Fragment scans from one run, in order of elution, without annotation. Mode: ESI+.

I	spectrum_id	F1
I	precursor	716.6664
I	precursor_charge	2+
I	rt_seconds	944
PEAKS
55.906 | 7; 56.879 | 6; 59.120 | 7; 61.667 | 6;
66.718 | 7; 91.331 | 8; 99.140 | 9; 105.070 | 72;
129.892 | 8; 131.085 | 21; 198.953 | 9; 355.299 | 10;
358.310 | 54; 375.338 | 11; 384.324 | 100; 385.327 | 10;
386.340 | 96; 401.351 | 32; 403.368 | 16; 418.752 | 9;
584.772 | 10; 663.347 | 10

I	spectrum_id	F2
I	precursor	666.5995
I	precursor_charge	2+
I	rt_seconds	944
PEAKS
50.408 | 5; 50.640 | 5; 52.969 | 5; 60.407 | 6;
65.208 | 6; 66.228 | 6; 72.295 | 6; 77.468 | 7;
89.175 | 7; 95.431 | 6; 100.112 | 100; 101.115 | 16;
102.007 | 7; 111.475 | 6; 117.138 | 22; 124.662 | 6;
271.677 | 7; 364.358 | 13; 365.359 | 16; 366.371 | 16;
367.375 | 18; 381.384 | 49; 382.387 | 74; 383.398 | 65;
384.325 | 16; 384.401 | 74; 385.329 | 12; 535.333 | 7;
627.270 | 8; 648.647 | 78; 678.745 | 7

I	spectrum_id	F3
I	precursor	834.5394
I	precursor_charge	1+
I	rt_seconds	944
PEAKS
86.096 | 12; 110.040 | 9; 146.982 | 14; 184.073 | 100;
505.225 | 13; 615.491 | 31

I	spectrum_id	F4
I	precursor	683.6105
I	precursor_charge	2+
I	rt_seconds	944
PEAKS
81.070 | 3; 83.086 | 3; 95.085 | 3; 97.101 | 2;
100.112 | 66; 101.109 | 3; 101.115 | 22; 105.070 | 19;
117.070 | 12; 117.139 | 12; 118.141 | 3; 122.096 | 2;
131.085 | 12; 143.085 | 2; 145.101 | 6; 157.101 | 2;
171.116 | 2; 187.148 | 4; 201.163 | 2; 215.178 | 2;
241.766 | 2; 355.298 | 10; 364.357 | 12; 365.361 | 25;
366.363 | 14; 367.298 | 2; 381.384 | 46; 382.387 | 97;
383.390 | 64; 384.326 | 65; 401.351 | 18; 483.284 | 2;
629.623 | 2; 645.625 | 3; 647.635 | 100; 697.295 | 2

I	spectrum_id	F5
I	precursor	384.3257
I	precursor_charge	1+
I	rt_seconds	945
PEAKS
53.043 | 47; 57.070 | 86; 59.049 | 100; 64.968 | 46;
73.028 | 84; 76.975 | 55; 103.075 | 95; 173.931 | 58;
288.974 | 66

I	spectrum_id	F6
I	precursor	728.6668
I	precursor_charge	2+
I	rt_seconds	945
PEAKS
53.598 | 3; 56.244 | 3; 60.338 | 5; 60.350 | 3;
71.496 | 4; 78.902 | 6; 82.277 | 4; 84.036 | 4;
88.805 | 5; 89.305 | 4; 95.085 | 5; 100.112 | 7;
105.070 | 23; 117.070 | 11; 131.086 | 19; 145.101 | 8;
174.453 | 5; 185.134 | 5; 355.299 | 13; 356.023 | 6;
382.387 | 11; 383.391 | 11; 384.325 | 100; 401.353 | 53;
422.859 | 5; 647.637 | 8; 665.603 | 6; 698.151 | 6

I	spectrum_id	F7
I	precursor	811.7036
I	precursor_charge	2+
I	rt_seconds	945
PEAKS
102.909 | 2; 111.092 | 100; 184.073 | 10; 272.517 | 2;
296.660 | 3

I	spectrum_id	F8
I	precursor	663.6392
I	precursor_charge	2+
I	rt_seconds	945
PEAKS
50.370 | 6; 50.574 | 6; 60.399 | 6; 77.535 | 6;
89.092 | 7; 95.263 | 7; 96.432 | 7; 100.112 | 48;
120.590 | 9; 140.095 | 8; 271.720 | 9; 364.356 | 15;
381.383 | 100; 408.227 | 9; 495.262 | 9

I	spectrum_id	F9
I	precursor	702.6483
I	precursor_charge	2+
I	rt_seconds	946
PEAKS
81.070 | 2; 91.054 | 3; 95.085 | 4; 97.101 | 2;
105.070 | 39; 106.073 | 8; 117.070 | 21; 118.073 | 5;
120.081 | 3; 122.096 | 8; 129.070 | 2; 131.085 | 29;
132.089 | 6; 143.086 | 3; 145.101 | 9; 146.105 | 3;
157.101 | 3; 159.117 | 4; 173.133 | 2; 187.148 | 5;
201.163 | 3; 215.179 | 2; 272.202 | 3; 355.299 | 14;
356.302 | 14; 358.310 | 32; 367.297 | 4; 368.302 | 6;
375.335 | 9; 384.325 | 88; 385.329 | 100; 401.352 | 39;
402.355 | 47; 639.585 | 2; 655.893 | 2; 666.602 | 13

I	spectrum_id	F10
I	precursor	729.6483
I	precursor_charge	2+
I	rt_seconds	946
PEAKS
52.251 | 3; 53.811 | 3; 55.185 | 3; 57.858 | 3;
72.923 | 3; 78.842 | 3; 83.043 | 4; 95.086 | 8;
105.070 | 52; 109.101 | 6; 117.070 | 23; 120.081 | 5;
122.096 | 7; 131.085 | 40; 145.101 | 11; 201.165 | 4;
214.738 | 4; 215.178 | 5; 253.197 | 4; 352.615 | 4;
355.299 | 14; 356.124 | 4; 366.205 | 4; 367.295 | 6;
383.328 | 11; 384.326 | 100; 385.328 | 24; 386.340 | 5;
401.353 | 46; 402.017 | 4; 402.356 | 10; 412.357 | 78;
429.384 | 27; 693.623 | 5

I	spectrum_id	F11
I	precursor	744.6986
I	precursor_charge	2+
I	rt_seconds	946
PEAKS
53.985 | 5; 59.049 | 11; 59.060 | 5; 60.081 | 6;
73.052 | 5; 102.613 | 7; 105.070 | 59; 117.070 | 11;
122.097 | 14; 131.085 | 17; 141.131 | 6; 143.085 | 6;
286.884 | 6; 355.299 | 12; 362.540 | 6; 382.310 | 19;
384.326 | 100; 386.341 | 60; 399.335 | 30; 400.318 | 9;
401.354 | 35; 403.368 | 12; 417.347 | 19; 663.578 | 14;
681.582 | 9

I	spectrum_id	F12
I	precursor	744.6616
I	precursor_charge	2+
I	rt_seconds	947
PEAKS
53.833 | 4; 59.049 | 9; 84.742 | 6; 105.070 | 60;
117.070 | 8; 121.115 | 6; 122.096 | 7; 123.495 | 7;
128.270 | 6; 131.086 | 17; 131.114 | 6; 134.675 | 7;
145.101 | 10; 159.117 | 5; 162.895 | 6; 213.638 | 6;
273.063 | 7; 302.832 | 6; 304.847 | 7; 355.299 | 10;
382.309 | 26; 384.325 | 100; 386.341 | 48; 399.336 | 25;
400.320 | 12; 401.353 | 39; 403.368 | 10; 417.348 | 17;
663.579 | 14; 697.864 | 8

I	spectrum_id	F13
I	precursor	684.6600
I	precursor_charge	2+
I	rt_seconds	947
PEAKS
65.656 | 6; 66.818 | 6; 70.179 | 7; 77.901 | 7;
100.112 | 45; 101.115 | 17; 105.070 | 35; 113.794 | 8;
117.070 | 26; 121.101 | 9; 128.190 | 7; 131.086 | 23;
145.101 | 12; 179.804 | 8; 327.384 | 7; 355.298 | 11;
356.302 | 19; 365.357 | 11; 366.364 | 25; 381.383 | 26;
382.387 | 53; 383.390 | 61; 384.326 | 57; 384.392 | 24;
385.329 | 100; 401.351 | 18; 402.355 | 22; 565.809 | 10;
646.631 | 13; 648.639 | 74

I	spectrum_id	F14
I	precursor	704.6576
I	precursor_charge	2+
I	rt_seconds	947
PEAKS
67.054 | 6; 91.991 | 10; 105.070 | 55; 106.073 | 25;
117.070 | 15; 118.073 | 19; 131.085 | 26; 132.089 | 10;
145.101 | 10; 146.105 | 7; 159.117 | 6; 174.135 | 6;
193.376 | 5; 196.120 | 6; 271.610 | 5; 316.114 | 5;
344.150 | 6; 356.302 | 15; 357.306 | 15; 358.310 | 22;
359.313 | 58; 360.316 | 37; 376.339 | 16; 377.345 | 10;
381.822 | 5; 384.326 | 34; 385.329 | 96; 386.332 | 100;
387.336 | 38; 401.353 | 11; 402.355 | 44; 403.359 | 42;
404.361 | 16; 405.665 | 6; 641.588 | 14; 668.607 | 10

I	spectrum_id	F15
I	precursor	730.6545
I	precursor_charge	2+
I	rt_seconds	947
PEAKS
57.070 | 1; 74.096 | 3; 81.070 | 1; 83.085 | 2;
91.998 | 1; 95.085 | 2; 97.101 | 2; 105.070 | 41;
109.101 | 1; 117.070 | 10; 120.081 | 2; 122.097 | 7;
123.117 | 1; 131.085 | 12; 143.086 | 2; 145.101 | 4;
159.117 | 2; 171.116 | 2; 173.133 | 1; 187.148 | 1;
201.164 | 2; 215.179 | 1; 265.255 | 1; 355.299 | 8;
367.299 | 3; 384.326 | 62; 385.328 | 3; 386.341 | 100;
401.352 | 26; 402.353 | 2; 403.368 | 26; 412.355 | 2;
413.361 | 3; 429.387 | 1; 430.386 | 2; 667.613 | 9

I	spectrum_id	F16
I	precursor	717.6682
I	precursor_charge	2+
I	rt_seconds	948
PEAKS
50.577 | 5; 52.071 | 5; 55.855 | 5; 74.972 | 5;
85.849 | 6; 91.999 | 8; 92.057 | 6; 105.070 | 82;
106.073 | 6; 109.102 | 5; 117.070 | 18; 117.176 | 5;
118.931 | 5; 120.080 | 7; 122.096 | 19; 124.254 | 5;
131.086 | 25; 140.681 | 7; 184.074 | 7; 219.057 | 5;
355.300 | 14; 358.311 | 11; 359.312 | 17; 372.326 | 28;
382.310 | 21; 384.326 | 100; 385.328 | 29; 386.340 | 13;
387.345 | 18; 399.336 | 20; 400.319 | 24; 401.352 | 36;
402.356 | 10; 417.346 | 29; 478.030 | 7; 663.579 | 9

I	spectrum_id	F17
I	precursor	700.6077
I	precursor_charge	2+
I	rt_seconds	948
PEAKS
53.829 | 21; 59.827 | 25; 60.352 | 24; 89.711 | 28;
105.070 | 100; 117.070 | 28; 121.145 | 27; 132.088 | 26;
141.140 | 25; 162.985 | 28; 181.124 | 34; 184.073 | 77;
356.301 | 35; 383.306 | 29; 384.325 | 86; 385.328 | 78;
388.169 | 28; 392.889 | 28; 399.336 | 32; 401.355 | 44;
402.357 | 49; 427.991 | 33; 600.377 | 31; 673.776 | 31;
697.914 | 34

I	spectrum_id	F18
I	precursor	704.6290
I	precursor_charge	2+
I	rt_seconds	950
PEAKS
91.998 | 9; 105.070 | 77; 106.073 | 40; 117.070 | 20;
118.073 | 11; 122.096 | 8; 131.085 | 28; 132.089 | 9;
143.085 | 6; 145.101 | 8; 146.104 | 9; 154.623 | 6;
187.147 | 6; 356.301 | 22; 357.305 | 14; 358.311 | 56;
359.314 | 87; 360.316 | 57; 368.300 | 6; 375.336 | 11;
376.339 | 19; 377.343 | 11; 384.325 | 33; 385.329 | 100;
386.332 | 96; 387.335 | 35; 401.351 | 15; 402.356 | 40;
403.358 | 40; 404.364 | 14; 474.879 | 6; 641.586 | 18;
668.603 | 9; 695.607 | 6; 699.502 | 6; 704.634 | 51

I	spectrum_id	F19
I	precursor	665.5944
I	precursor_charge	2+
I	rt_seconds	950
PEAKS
52.197 | 2; 53.118 | 2; 54.351 | 2; 55.054 | 2;
59.305 | 2; 68.930 | 2; 72.188 | 2; 83.086 | 4;
100.112 | 100; 105.070 | 11; 112.995 | 2; 117.070 | 5;
117.138 | 22; 131.086 | 4; 137.617 | 3; 179.194 | 2;
215.179 | 3; 243.687 | 3; 304.638 | 2; 307.119 | 2;
355.301 | 4; 364.356 | 30; 366.374 | 22; 381.383 | 88;
382.390 | 3; 383.399 | 100; 384.280 | 3; 384.325 | 19;
450.656 | 2; 647.644 | 71

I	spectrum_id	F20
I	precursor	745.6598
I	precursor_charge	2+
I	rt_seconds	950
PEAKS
59.049 | 7; 60.081 | 8; 60.325 | 6; 61.818 | 6;
72.081 | 7; 77.900 | 7; 88.175 | 7; 89.107 | 8;
91.991 | 9; 105.070 | 43; 117.070 | 12; 120.637 | 7;
122.097 | 11; 131.086 | 20; 145.101 | 8; 148.423 | 7;
215.417 | 7; 237.427 | 7; 355.049 | 7; 355.299 | 21;
367.300 | 9; 383.313 | 8; 384.326 | 100; 385.329 | 36;
386.340 | 19; 387.343 | 17; 400.334 | 7; 401.353 | 61;
402.356 | 16; 484.399 | 10; 579.431 | 8; 613.712 | 8;
650.432 | 9; 664.585 | 16; 665.593 | 22; 741.263 | 8

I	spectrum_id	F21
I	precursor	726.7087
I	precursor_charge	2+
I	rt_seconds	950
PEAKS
58.495 | 2; 77.093 | 2; 79.633 | 2; 97.101 | 2;
100.112 | 36; 117.138 | 6; 120.307 | 2; 126.287 | 2;
131.407 | 2; 135.909 | 3; 137.620 | 3; 146.958 | 2;
200.588 | 3; 238.203 | 3; 265.197 | 2; 364.359 | 19;
381.335 | 6; 381.383 | 100; 382.309 | 5; 384.324 | 6;
409.521 | 3; 505.221 | 3; 593.876 | 3; 645.523 | 5;
645.628 | 62; 646.628 | 6

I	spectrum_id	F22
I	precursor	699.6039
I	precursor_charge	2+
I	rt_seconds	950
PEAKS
52.306 | 7; 55.553 | 9; 59.398 | 7; 60.354 | 7;
60.478 | 8; 63.660 | 8; 65.980 | 10; 73.090 | 8;
73.647 | 9; 83.693 | 10; 88.987 | 11; 105.070 | 82;
117.070 | 26; 131.085 | 25; 143.086 | 11; 152.317 | 10;
184.073 | 38; 187.148 | 11; 355.301 | 12; 358.307 | 10;
382.310 | 44; 384.327 | 100; 399.337 | 31; 401.351 | 23;
417.345 | 25; 492.928 | 11; 541.398 | 11; 663.579 | 22

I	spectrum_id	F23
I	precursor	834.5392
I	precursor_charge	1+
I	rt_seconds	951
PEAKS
86.096 | 46; 88.915 | 14; 146.981 | 36; 184.073 | 100;
193.073 | 17; 358.367 | 19; 376.652 | 18; 395.747 | 18;
474.427 | 17; 615.494 | 100; 651.476 | 21

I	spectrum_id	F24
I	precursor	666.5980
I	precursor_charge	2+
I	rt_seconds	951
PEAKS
59.049 | 7; 62.626 | 5; 64.102 | 5; 77.624 | 4;
83.085 | 5; 88.208 | 5; 100.112 | 100; 101.115 | 17;
105.070 | 7; 117.069 | 7; 117.139 | 17; 120.639 | 6;
121.106 | 5; 144.188 | 5; 172.956 | 6; 182.125 | 5;
200.660 | 5; 364.357 | 7; 365.359 | 16; 366.374 | 13;
367.378 | 12; 381.383 | 38; 382.385 | 59; 383.398 | 42;
384.327 | 9; 384.404 | 62; 385.328 | 14; 642.731 | 6;
648.649 | 83; 683.959 | 6

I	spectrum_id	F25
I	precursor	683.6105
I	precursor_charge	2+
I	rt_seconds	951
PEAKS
55.055 | 2; 81.070 | 3; 83.085 | 4; 91.998 | 3;
95.085 | 3; 100.112 | 63; 101.109 | 3; 101.115 | 21;
105.070 | 14; 109.101 | 2; 117.070 | 11; 117.138 | 15;
118.142 | 3; 131.086 | 12; 143.086 | 2; 145.101 | 4;
173.132 | 2; 201.164 | 2; 215.181 | 2; 317.041 | 2;
337.288 | 2; 355.300 | 8; 364.356 | 8; 365.360 | 24;
366.364 | 15; 367.299 | 3; 381.383 | 38; 382.387 | 87;
383.390 | 58; 384.326 | 60; 401.352 | 21; 456.643 | 2;
620.618 | 2; 629.630 | 2; 645.629 | 2; 647.635 | 100

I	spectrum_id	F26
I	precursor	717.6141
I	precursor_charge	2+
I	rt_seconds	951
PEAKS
53.819 | 5; 54.561 | 5; 55.537 | 5; 60.081 | 10;
67.586 | 5; 68.459 | 5; 88.835 | 6; 94.739 | 5;
95.086 | 8; 97.781 | 5; 105.070 | 100; 117.070 | 14;
122.096 | 12; 131.086 | 17; 143.085 | 7; 145.101 | 8;
158.118 | 6; 198.449 | 7; 201.164 | 8; 257.944 | 7;
355.300 | 12; 358.310 | 25; 359.313 | 22; 372.325 | 22;
382.310 | 21; 384.326 | 94; 385.329 | 32; 386.340 | 23;
387.344 | 26; 399.337 | 17; 400.320 | 8; 401.349 | 35;
402.355 | 15; 417.347 | 25

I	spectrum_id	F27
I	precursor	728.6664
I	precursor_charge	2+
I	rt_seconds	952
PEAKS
56.368 | 3; 86.756 | 4; 89.984 | 3; 91.991 | 7;
100.112 | 4; 105.070 | 21; 106.371 | 4; 117.070 | 13;
131.085 | 17; 143.086 | 4; 145.101 | 6; 155.085 | 4;
175.724 | 4; 201.283 | 4; 355.299 | 11; 367.301 | 7;
382.385 | 7; 384.326 | 100; 386.341 | 4; 401.352 | 49;
608.272 | 4; 647.633 | 9; 665.604 | 7; 686.350 | 4

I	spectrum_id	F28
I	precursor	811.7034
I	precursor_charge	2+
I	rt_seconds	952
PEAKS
56.980 | 2; 59.360 | 2; 68.081 | 2; 91.998 | 4;
111.092 | 100; 115.829 | 2; 124.450 | 2; 134.291 | 2;
140.663 | 2; 144.419 | 2; 174.427 | 3; 180.697 | 3;
184.074 | 15; 238.593 | 2; 275.683 | 3; 340.169 | 3;
401.963 | 3; 530.911 | 3; 697.745 | 3

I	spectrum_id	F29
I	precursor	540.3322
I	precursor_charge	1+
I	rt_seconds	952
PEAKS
71.028 | 64; 89.056 | 65; 355.106 | 79; 451.143 | 100

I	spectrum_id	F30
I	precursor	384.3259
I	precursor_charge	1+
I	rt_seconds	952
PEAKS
57.070 | 57; 59.049 | 99; 73.029 | 100; 103.075 | 75;
117.091 | 61; 288.094 | 59

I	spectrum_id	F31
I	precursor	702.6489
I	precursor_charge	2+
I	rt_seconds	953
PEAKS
81.070 | 3; 83.085 | 2; 95.085 | 4; 105.070 | 57;
106.073 | 7; 117.070 | 20; 118.073 | 4; 120.081 | 3;
122.096 | 10; 131.085 | 26; 132.089 | 7; 143.085 | 4;
145.101 | 10; 146.105 | 2; 157.101 | 2; 159.117 | 3;
173.132 | 5; 174.136 | 2; 183.118 | 2; 187.148 | 5;
201.164 | 5; 202.167 | 2; 215.180 | 4; 286.219 | 3;
355.298 | 14; 356.302 | 15; 358.310 | 60; 367.298 | 7;
368.303 | 5; 375.337 | 15; 384.325 | 100; 385.329 | 99;
401.352 | 47; 402.356 | 40; 639.581 | 6; 666.601 | 12

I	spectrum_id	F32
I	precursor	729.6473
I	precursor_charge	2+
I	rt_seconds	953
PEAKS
53.771 | 3; 53.774 | 4; 56.785 | 3; 61.903 | 4;
75.041 | 4; 91.991 | 5; 92.270 | 4; 92.792 | 5;
105.070 | 41; 107.494 | 4; 109.101 | 6; 112.572 | 4;
117.070 | 23; 122.096 | 9; 123.394 | 4; 131.085 | 37;
159.116 | 5; 171.116 | 6; 173.133 | 6; 187.149 | 8;
215.181 | 7; 272.197 | 5; 355.296 | 9; 356.300 | 6;
383.332 | 10; 384.325 | 100; 385.330 | 40; 401.352 | 46;
402.354 | 14; 412.357 | 77; 426.739 | 4; 429.383 | 35;
505.332 | 6; 666.599 | 7; 693.631 | 11; 709.000 | 5

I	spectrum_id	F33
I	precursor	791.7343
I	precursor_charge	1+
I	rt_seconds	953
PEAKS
55.064 | 3; 91.113 | 3; 111.092 | 100; 168.918 | 3;
217.261 | 3; 318.024 | 4; 388.850 | 4; 507.732 | 4

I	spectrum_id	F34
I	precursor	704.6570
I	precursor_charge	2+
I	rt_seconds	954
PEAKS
53.398 | 5; 58.603 | 5; 77.868 | 5; 91.054 | 7;
95.085 | 6; 105.070 | 65; 106.073 | 34; 117.070 | 17;
118.073 | 13; 122.096 | 8; 129.032 | 6; 131.086 | 25;
132.089 | 18; 132.396 | 6; 145.101 | 8; 169.634 | 5;
356.303 | 12; 357.305 | 14; 358.310 | 28; 359.313 | 60;
360.316 | 40; 376.339 | 11; 384.327 | 38; 385.329 | 93;
386.332 | 100; 387.337 | 33; 401.351 | 20; 402.355 | 38;
403.358 | 38; 404.362 | 17; 641.586 | 8; 649.776 | 7;
668.605 | 13

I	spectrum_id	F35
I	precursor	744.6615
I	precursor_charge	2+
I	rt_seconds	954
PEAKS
53.145 | 6; 53.897 | 6; 55.359 | 6; 60.081 | 7;
60.552 | 5; 77.719 | 6; 81.153 | 6; 91.998 | 11;
92.302 | 7; 95.692 | 7; 103.031 | 7; 105.070 | 66;
117.070 | 15; 122.096 | 19; 131.085 | 17; 136.332 | 7;
138.249 | 7; 143.085 | 8; 144.125 | 8; 145.101 | 9;
171.116 | 9; 212.350 | 7; 355.299 | 13; 382.310 | 36;
384.327 | 100; 386.340 | 66; 392.763 | 7; 399.337 | 25;
400.319 | 16; 401.352 | 59; 403.368 | 19; 417.346 | 18;
663.572 | 17; 681.605 | 9

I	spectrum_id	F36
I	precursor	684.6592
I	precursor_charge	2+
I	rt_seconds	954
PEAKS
65.147 | 6; 67.031 | 6; 74.289 | 7; 77.509 | 7;
81.309 | 6; 89.525 | 6; 97.521 | 6; 100.112 | 43;
100.427 | 6; 101.115 | 17; 103.146 | 6; 105.070 | 49;
106.073 | 10; 117.070 | 18; 117.138 | 8; 118.073 | 7;
131.085 | 29; 174.396 | 7; 346.477 | 7; 355.302 | 8;
356.301 | 11; 364.360 | 9; 365.361 | 12; 366.365 | 16;
367.371 | 8; 381.384 | 19; 382.387 | 44; 383.389 | 54;
384.326 | 64; 384.394 | 28; 385.329 | 100; 401.354 | 19;
402.355 | 29; 485.302 | 7; 621.620 | 10; 648.638 | 65

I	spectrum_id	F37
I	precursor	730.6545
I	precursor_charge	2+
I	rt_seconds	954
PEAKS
74.096 | 2; 81.070 | 1; 83.085 | 1; 95.085 | 2;
97.101 | 1; 105.070 | 47; 109.101 | 1; 117.070 | 9;
120.081 | 1; 122.096 | 6; 131.085 | 12; 143.086 | 1;
145.101 | 5; 155.085 | 1; 157.100 | 1; 159.117 | 1;
173.132 | 2; 187.148 | 2; 213.294 | 1; 215.180 | 1;
260.201 | 1; 265.253 | 1; 294.280 | 2; 355.299 | 8;
367.298 | 3; 384.326 | 63; 385.330 | 4; 386.341 | 100;
401.352 | 28; 402.356 | 1; 403.368 | 25; 412.357 | 3;
413.360 | 3; 430.388 | 2; 667.611 | 9; 739.091 | 1

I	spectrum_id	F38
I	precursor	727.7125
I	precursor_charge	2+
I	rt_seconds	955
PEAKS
53.790 | 7; 64.179 | 9; 72.646 | 10; 100.112 | 61;
101.115 | 11; 102.555 | 9; 117.139 | 20; 128.634 | 10;
149.092 | 10; 364.358 | 23; 365.362 | 20; 381.382 | 84;
382.386 | 98; 385.326 | 10; 626.821 | 11; 646.632 | 100

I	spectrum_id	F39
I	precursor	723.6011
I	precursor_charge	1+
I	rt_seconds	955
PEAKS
59.049 | 2; 85.971 | 1; 235.977 | 1; 371.280 | 2;
723.601 | 100

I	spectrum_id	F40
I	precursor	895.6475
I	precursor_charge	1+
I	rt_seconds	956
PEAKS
116.968 | 46; 123.924 | 4; 134.979 | 4; 184.071 | 4;
195.036 | 100; 307.043 | 4; 356.054 | 4; 384.324 | 5;
567.104 | 4; 692.829 | 4

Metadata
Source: Homo sapiens
MS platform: Thermo Q Exactive Orbitrap
Preparation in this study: Cells washed with saline, scraped into cold methanol with internal standards; polar lipids analysed on a C18 column (A549 also on C30), positive mode, Q Exactive Orbitrap, full scan 220-2500 m/z at 140,000 resolution.
This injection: genotype: wild type; time: 24 hours; treatment: 13C3 serine tracer; material: lung cancer cells; strain: A549; method: reversed phase C30, positive mode
Project: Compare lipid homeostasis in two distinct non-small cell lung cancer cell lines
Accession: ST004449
